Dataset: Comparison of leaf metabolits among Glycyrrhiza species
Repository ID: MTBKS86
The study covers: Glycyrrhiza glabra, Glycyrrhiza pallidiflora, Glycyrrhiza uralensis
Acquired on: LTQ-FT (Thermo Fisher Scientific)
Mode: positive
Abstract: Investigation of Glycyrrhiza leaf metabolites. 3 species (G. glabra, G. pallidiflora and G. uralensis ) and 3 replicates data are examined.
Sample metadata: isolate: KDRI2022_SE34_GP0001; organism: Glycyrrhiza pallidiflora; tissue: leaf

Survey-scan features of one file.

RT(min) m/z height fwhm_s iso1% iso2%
23.84 406.207 5.9e4 14 26 -
23.84 378.599 3.1e4 8 - -
23.84 271.188 2.9e4 37 - -
23.84 307.102 2.3e4 8 - -
23.87 423.186 9.0e4 11 - -
23.87 1156.281 8.7e4 33 - -
23.87 411.163 6.4e4 12 20 -
23.87 757.238 6.3e4 11 25 -
23.87 403.157 3.9e4 9 - -
23.87 779.186 3.3e4 11 23 -
23.87 379.039 2.9e4 29 - -
23.91 565.156 7.6e4 20 - -
23.91 445.155 4.7e4 16 25 -
23.91 405.176 4.6e4 9 17 -
23.91 420.187 4.4e4 7 - -
23.91 440.200 4.0e4 14 24 -
23.91 445.163 3.7e4 16 21 -
23.91 307.103 3.6e4 9 - -
23.91 779.162 3.2e4 11 - -
23.91 357.082 3.0e4 20 - -
23.91 378.610 3.0e4 9 - -
23.91 378.607 2.5e4 11 - -
23.95 611.161 6.6e4 11 36 -
23.95 398.202 3.7e4 11 - -
23.95 439.085 2.2e4 25 - -
23.99 538.196 2.5e4 16 - -
23.99 633.143 2.1e4 9 - -
24.03 583.143 6.0e4 22 18 -
24.03 605.124 2.0e4 23 - -
24.06 379.064 7.1e4 43 17 -
24.06 1172.304 3.7e4 33 73 -
24.06 702.297 2.8e4 10 - -
24.06 583.178 2.4e4 19 - -
24.06 456.244 2.0e4 8 - -
24.09 377.042 3.8e4 20 - -
24.09 1157.284 3.6e4 33 - -
24.09 439.218 3.3e4 11 - -
24.09 271.188 3.1e4 33 - -
24.13 647.161 6.2e4 20 30 -
24.13 291.089 4.4e4 17 15 -
